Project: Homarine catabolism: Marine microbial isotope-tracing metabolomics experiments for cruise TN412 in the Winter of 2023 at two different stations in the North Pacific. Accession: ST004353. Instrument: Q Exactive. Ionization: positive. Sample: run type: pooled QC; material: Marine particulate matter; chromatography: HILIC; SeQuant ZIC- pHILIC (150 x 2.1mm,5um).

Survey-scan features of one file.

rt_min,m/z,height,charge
8.65,176.128,1.3e5,-
8.65,209.084,6.4e4,-
8.65,160.088,4.6e4,-
8.67,186.113,9.5e4,-
8.67,192.123,4.9e4,-
8.68,176.111,1.5e5,-
8.68,159.077,1.4e5,-
8.68,159.085,9.5e4,-
8.68,179.115,8.1e4,-
8.68,178.112,3.6e4,-
8.68,135.102,3.3e4,-
8.68,97.089,3.3e4,-
8.70,111.805,4.0e4,-
8.71,179.121,1.3e5,-
8.71,178.118,1.1e5,-
8.71,358.880,3.7e4,-
8.71,162.076,3.3e4,-
8.71,136.062,3.1e4,-
8.73,141.066,1.7e5,-
8.73,362.023,3.6e4,-
8.73,203.053,3.3e4,-
8.75,140.082,2.5e5,-
8.75,84.056,2.1e5,-
8.75,102.067,2.0e5,-
8.75,154.098,1.2e5,-
8.75,151.098,9.3e4,-
8.75,141.077,8.2e4,-
8.75,155.093,7.8e4,-
8.75,165.077,7.3e4,-
8.75,169.108,7.3e4,-
8.75,170.093,7.2e4,-
8.75,194.104,6.6e4,-
8.75,115.087,5.6e4,-
8.75,193.109,5.4e4,-
8.75,161.082,4.4e4,-
8.75,139.098,4.4e4,-
8.75,181.109,3.7e4,-
8.76,177.115,7.0e4,-
8.76,164.082,3.4e4,-
8.78,141.001,2.2e5,-
8.78,162.095,1.0e5,-
8.78,113.000,9.7e4,-
8.78,161.091,9.6e4,-
8.78,125.108,7.0e4,-
8.78,477.163,5.6e4,-
8.78,356.192,4.8e4,-
8.79,266.075,2.4e5,-
8.79,105.045,3.3e4,-
8.82,182.067,1.6e5,-
8.82,113.110,1.4e5,-
8.82,180.118,1.1e5,-
8.82,159.157,5.3e4,-
8.82,139.087,3.0e4,-
8.85,244.079,3.9e4,-
8.87,185.092,2.5e5,1
8.87,292.908,5.4e4,-
8.87,245.096,5.2e4,-
8.88,172.116,2.0e5,-
8.88,174.113,1.5e5,-
8.88,121.040,6.4e4,-
8.88,256.059,4.3e4,-
8.88,405.200,4.0e4,-
8.88,155.107,3.0e4,-
8.90,186.944,2.4e5,-
8.90,93.045,3.7e4,-
8.91,170.118,1.6e5,-
8.93,221.084,7.7e4,-
8.94,226.937,1.1e5,-
8.94,164.117,5.8e4,-
8.94,383.218,3.9e4,-
8.94,315.301,3.3e4,-
8.94,164.136,3.2e4,-
8.94,112.421,3.1e4,-
8.96,163.110,8.4e4,-
8.96,275.091,4.7e4,-
8.96,107.071,4.5e4,-
8.96,199.169,4.1e4,-
8.96,252.025,3.6e4,-
8.96,259.148,3.5e4,-
8.97,125.038,2.9e5,-
8.97,111.092,2.9e5,-
8.97,100.051,2.9e5,-
8.97,127.087,2.8e5,-
8.97,175.098,2.8e5,-
8.97,111.056,2.8e5,-
8.97,165.114,2.8e5,-
8.97,87.092,2.7e5,-
8.97,202.109,2.5e5,-
8.97,153.077,2.5e5,-
8.97,109.076,2.4e5,-
8.97,103.087,2.3e5,-
8.97,161.082,2.3e5,-
8.97,108.056,2.1e5,-
8.97,176.093,2.0e5,-
8.97,195.088,2.0e5,-
8.97,188.093,1.9e5,-
8.97,144.077,1.8e5,-
8.97,141.066,1.8e5,-
8.97,122.007,1.8e5,-
8.97,236.113,1.7e5,-
8.97,134.071,1.7e5,-
8.97,100.040,1.7e5,-
8.97,87.056,1.7e5,-
8.97,204.124,1.6e5,-
8.97,177.114,1.6e5,-
8.97,232.120,1.5e5,-
8.97,129.066,1.5e5,-
8.97,96.056,1.4e5,-
8.97,195.124,1.4e5,-
8.97,123.056,1.3e5,-
8.97,135.067,1.3e5,-
8.97,233.114,1.3e5,-
8.97,111.067,1.1e5,-
8.97,102.034,1.1e5,-
8.97,260.113,1.0e5,-
8.97,204.088,1.0e5,-
8.97,222.098,1.0e5,-
8.97,206.139,9.8e4,-
8.97,217.108,8.8e4,-
8.97,69.045,8.5e4,-
8.97,244.118,7.9e4,-
8.97,84.045,7.6e4,-
8.97,105.067,6.9e4,-
8.97,88.051,6.8e4,-
8.97,60.056,6.5e4,-
8.97,72.045,6.0e4,-
8.97,96.045,5.9e4,-
8.97,137.984,4.8e4,-
8.97,202.922,4.7e4,-
8.97,213.124,4.1e4,-
8.99,120.972,1.1e5,-
8.99,274.057,6.1e4,-
8.99,245.150,4.4e4,-
8.99,198.113,3.7e4,-
8.99,222.113,3.4e4,-
8.99,188.942,3.2e4,-
9.01,144.102,2.4e5,-
9.01,190.013,1.9e5,-
9.01,255.120,8.1e4,-
9.01,159.065,7.3e4,-
9.01,213.094,6.9e4,-
9.01,392.288,4.2e4,-
9.02,175.036,1.5e5,1
9.02,197.115,1.0e5,-
9.02,215.065,6.0e4,-
9.02,122.081,5.1e4,-
9.04,325.088,1.6e5,-
9.04,198.080,1.2e5,-
9.04,135.030,9.9e4,-
9.04,77.039,4.3e4,-
9.04,196.021,3.6e4,-
9.05,168.065,3.2e4,-
9.05,258.132,3.1e4,-
9.07,102.067,2.0e5,-
9.08,141.001,2.5e5,-
9.08,237.146,1.5e5,-
9.08,256.166,4.4e4,-
9.08,110.035,4.3e4,-
9.08,120.066,3.5e4,-
9.08,354.099,3.0e4,-
9.10,141.051,2.7e5,-
9.10,168.069,2.6e5,-
9.10,184.108,3.3e4,-
9.10,187.144,3.1e4,-
9.11,127.073,1.0e5,-
9.11,337.983,5.3e4,-
9.11,313.143,4.4e4,-
9.11,341.104,4.0e4,-
9.11,163.076,4.0e4,-
9.11,199.181,3.9e4,-
9.11,154.051,3.0e4,-
9.11,137.046,2.9e4,-
9.13,102.067,1.6e5,-
9.13,383.400,4.9e4,-
9.13,204.087,4.1e4,-
9.14,129.102,3.5e4,-
9.14,126.092,3.3e4,-
9.14,368.098,3.1e4,-
9.16,368.067,5.9e4,-
9.16,335.985,5.3e4,-
9.16,91.042,3.6e4,-
9.16,190.050,3.3e4,-
9.16,166.058,3.1e4,-
9.17,147.047,2.7e5,-
9.17,113.110,1.3e5,-
9.17,228.804,3.9e4,-
9.17,122.032,3.8e4,-
9.17,313.996,3.4e4,-
9.17,73.085,3.0e4,-
9.19,126.895,2.8e5,-
9.19,124.898,2.6e5,-
9.19,140.038,5.7e4,-
9.19,322.188,4.2e4,-
9.19,330.712,3.5e4,-
9.19,219.134,3.4e4,-
9.20,166.086,1.6e5,-
9.20,166.072,3.7e4,-
9.22,272.134,1.0e5,-
9.22,171.077,4.0e4,-
9.23,189.123,5.4e4,-
